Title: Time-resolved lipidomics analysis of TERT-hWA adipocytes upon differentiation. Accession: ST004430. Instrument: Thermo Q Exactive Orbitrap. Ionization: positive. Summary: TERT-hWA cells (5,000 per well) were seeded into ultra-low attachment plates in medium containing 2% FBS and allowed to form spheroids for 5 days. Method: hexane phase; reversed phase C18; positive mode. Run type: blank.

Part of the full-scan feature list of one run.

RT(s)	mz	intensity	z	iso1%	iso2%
1682	267.2686	4.3e4	-	-	-
1685	347.8904	1.1e5	-	-	-
1685	541.4510	6.4e4	-	-	-
1685	754.3382	6.2e4	-	-	-
1685	268.1992	6.1e4	-	-	-
1685	384.3472	5.9e4	-	-	-
1685	281.1363	5.4e4	-	-	-
1685	307.1894	4.0e4	-	-	-
1685	544.4582	3.9e4	-	-	-
1688	363.3110	5.0e4	-	-	-
1688	365.3460	4.9e4	-	-	-
1688	254.8241	4.8e4	-	-	-
1688	291.9623	4.2e4	-	-	-
1688	832.2413	4.2e4	-	-	-
1688	538.1451	4.2e4	-	-	-
1690	295.2268	9.2e4	-	-	-
1690	646.4601	8.5e4	-	-	-
1690	283.8400	7.9e4	-	-	-
1690	519.3605	5.1e4	-	-	-
1693	279.2320	1.3e5	-	-	-
1693	268.1756	6.4e4	-	-	-
1693	266.8499	5.6e4	-	-	-
1693	311.2202	5.5e4	-	-	-
1693	590.5519	4.1e4	-	-	-
1696	336.2020	6.4e4	-	-	-
1696	326.3420	5.5e4	-	-	-
1696	300.2169	4.8e4	-	-	-
1696	257.1749	4.5e4	-	-	-
1698	352.2479	1.4e5	-	-	-
1698	327.1417	7.9e4	-	-	-
1698	667.9511	6.6e4	-	-	-
1698	422.2902	6.5e4	-	-	-
1698	553.1982	4.9e4	-	-	-
1701	272.1859	1.5e5	-	-	-
1701	478.1787	7.7e4	-	-	-
1701	256.1757	7.2e4	-	-	-
1704	288.2253	9.7e4	-	-	-
1704	255.1958	8.7e4	-	-	-
1704	267.2319	6.1e4	-	-	-
1704	260.1495	6.0e4	-	-	-
1704	288.2171	4.4e4	-	-	-
1706	361.8563	4.8e4	-	-	-
1706	432.2811	4.7e4	-	-	-
1709	264.9100	8.1e4	-	-	-
1709	341.0939	4.7e4	-	-	-
1709	281.2110	4.6e4	-	-	-
1709	588.5531	3.9e4	-	-	-
1711	395.3565	1.1e5	-	-	-
1711	328.3576	1.1e5	-	-	-
1711	257.0998	6.9e4	-	-	-
1711	369.1890	4.2e4	-	-	-
1714	556.4427	1.8e5	-	-	-
1714	310.2228	1.2e5	-	-	-
1714	380.2798	1.1e5	-	-	-
1714	379.2526	4.5e4	-	-	-
1717	601.4716	4.8e4	-	-	-
1717	272.2224	4.5e4	-	-	-
1717	320.2071	4.4e4	-	-	-
1719	628.4999	8.0e4	-	-	-
1719	362.7593	7.1e4	-	-	-
1719	280.1756	3.9e4	-	-	-
1722	464.3741	1.7e5	-	-	-
1722	251.2005	1.4e5	-	-	-
1722	253.2164	7.6e4	-	-	-
1722	400.8846	7.2e4	-	-	-
1722	295.2632	5.0e4	-	-	-
1722	369.2975	4.2e4	-	-	-
1722	386.2821	4.1e4	-	-	-
1722	345.8978	4.1e4	-	-	-
1725	428.1992	1.2e5	-	-	-
1725	257.1907	1.1e5	-	-	-
1725	388.8593	7.9e4	-	-	-
1725	283.1901	6.7e4	-	-	-
1725	323.1469	6.2e4	-	-	-
1725	355.2820	5.0e4	-	-	-
1725	291.1938	4.3e4	-	-	-
1725	303.9851	4.2e4	-	-	-
1725	592.8215	4.1e4	-	-	-
1727	265.1801	9.7e4	-	-	-
1727	284.2667	7.9e4	-	-	-
1727	339.1418	5.8e4	-	-	-
1727	585.3762	5.1e4	-	-	-
1727	439.8724	4.4e4	-	-	-
1730	324.2748	1.6e5	-	-	-
1730	427.8470	8.7e4	-	-	-
1730	305.1723	5.5e4	-	-	-
1730	362.2160	4.7e4	-	-	-
1730	389.1120	4.0e4	-	-	-
1733	269.1744	8.4e4	-	-	-
1733	585.4768	4.4e4	-	-	-
1733	341.2670	4.1e4	-	-	-
1735	291.8716	8.3e4	-	-	-
1735	319.2844	5.9e4	-	-	-
1735	432.2809	4.9e4	-	-	-
1735	317.1942	4.6e4	-	-	-
1735	468.8722	4.5e4	-	-	-
1738	293.1968	1.5e5	-	-	-
1738	357.9192	7.4e4	-	-	-
1738	332.8971	6.7e4	-	-	-
1738	751.5625	6.5e4	-	-	-
1738	766.5823	4.5e4	-	-	-
1741	338.2690	1.2e5	-	-	-
1741	366.2643	9.9e4	-	-	-
1741	415.8779	5.8e4	-	-	-
1741	257.2113	4.6e4	-	-	-
1741	341.1942	3.9e4	-	-	-
1743	255.2321	1.6e5	-	-	-
1743	571.4616	8.8e4	-	-	-
1743	334.1862	6.4e4	-	-	-
1743	577.5392	6.2e4	-	-	-
1743	341.3054	3.7e4	-	-	-
1746	341.1575	7.2e4	-	-	-
1746	293.8687	5.3e4	-	-	-
1746	311.2946	4.7e4	-	-	-
1749	330.9002	1.7e5	-	-	-
1751	332.3314	5.1e4	-	-	-
1751	666.6878	4.8e4	-	-	-
1751	551.5148	4.7e4	-	-	-
1751	601.4722	4.5e4	-	-	-
1754	483.4093	1.4e5	-	-	-
1754	334.8372	6.8e4	-	-	-
1754	415.3167	4.9e4	-	-	-
1754	667.9511	4.6e4	-	-	-
1754	493.8946	4.6e4	-	-	-
1754	378.8306	4.3e4	-	-	-
1754	297.2050	4.0e4	-	-	-
1756	269.1362	1.2e5	-	-	-
1756	293.2095	6.6e4	-	-	-
1756	446.3053	5.3e4	-	-	-
1756	330.2640	4.8e4	-	-	-
1756	279.1941	4.6e4	-	-	-
1759	363.2313	5.0e4	-	-	-
1759	832.2414	4.9e4	-	-	-
1759	701.2557	4.7e4	-	-	-
1759	774.2736	4.1e4	-	-	-
1762	288.1807	6.3e4	-	-	-
1762	369.1890	4.8e4	-	-	-
1762	300.2170	4.1e4	-	-	-
1764	274.8816	1.3e5	-	-	-
1764	271.2271	6.3e4	-	-	-
1764	310.2003	5.2e4	-	-	-
1764	379.2531	4.5e4	-	-	-
1764	761.2210	4.2e4	-	-	-
1767	504.8502	5.7e4	-	-	-
1767	304.1757	5.6e4	-	-	-
1767	374.3268	4.8e4	-	-	-
1767	325.2925	4.5e4	-	-	-
1770	332.8401	6.6e4	-	-	-
1770	272.2587	6.3e4	-	-	-
1770	431.9177	4.1e4	-	-	-
1772	425.9068	6.9e4	-	-	-
1772	317.1360	4.3e4	-	-	-
1775	468.8155	8.4e4	-	-	-
1775	387.1360	4.9e4	-	-	-
1775	361.8563	4.9e4	-	-	-
1778	524.8345	6.6e4	-	-	-
1778	751.5625	6.6e4	-	-	-
1778	736.5435	5.2e4	-	-	-
1778	402.3580	5.1e4	-	-	-
1780	434.7807	7.2e4	-	-	-
1780	322.1865	5.2e4	-	-	-
1780	272.2224	5.1e4	-	-	-
1780	332.3315	5.1e4	-	-	-
1780	362.2272	4.3e4	-	-	-
1780	379.2528	4.3e4	-	-	-
1780	585.4774	4.3e4	-	-	-
1783	402.8247	9.2e4	-	-	-
1783	615.4880	7.5e4	-	-	-
1783	319.2844	6.6e4	-	-	-
1786	450.3582	1.1e5	-	-	-
1786	352.2339	5.7e4	-	-	-
1786	414.1835	5.1e4	-	-	-
1786	273.9419	3.8e4	-	-	-
1788	276.8787	9.1e4	-	-	-
1788	458.8440	5.4e4	-	-	-
1788	304.3002	5.2e4	-	-	-
1788	488.9562	4.7e4	-	-	-
1788	287.1474	4.1e4	-	-	-
1788	293.8687	4.0e4	-	-	-
1788	295.1895	3.9e4	-	-	-
1788	606.7874	3.9e4	-	-	-
1791	337.2353	8.4e4	-	-	-
1791	330.3005	5.9e4	-	-	-
1791	470.3332	5.5e4	-	-	-
1791	341.0939	3.8e4	-	-	-
1794	317.3053	6.3e4	-	-	-
1794	330.2638	4.6e4	-	-	-
1796	301.9006	1.2e5	-	-	-
1799	555.1774	4.1e4	-	-	-
1802	281.2476	1.2e5	-	-	-
1802	325.2924	4.9e4	-	-	-
1802	592.8212	4.6e4	-	-	-
1804	377.3266	6.8e4	-	-	-
1804	483.8653	5.7e4	-	-	-
1804	594.6024	4.8e4	-	-	-
1807	286.2015	5.4e4	-	-	-
1807	257.1749	4.8e4	-	-	-
1809	469.3935	8.9e4	-	-	-
1809	352.3061	8.7e4	-	-	-
1809	309.1678	6.2e4	-	-	-
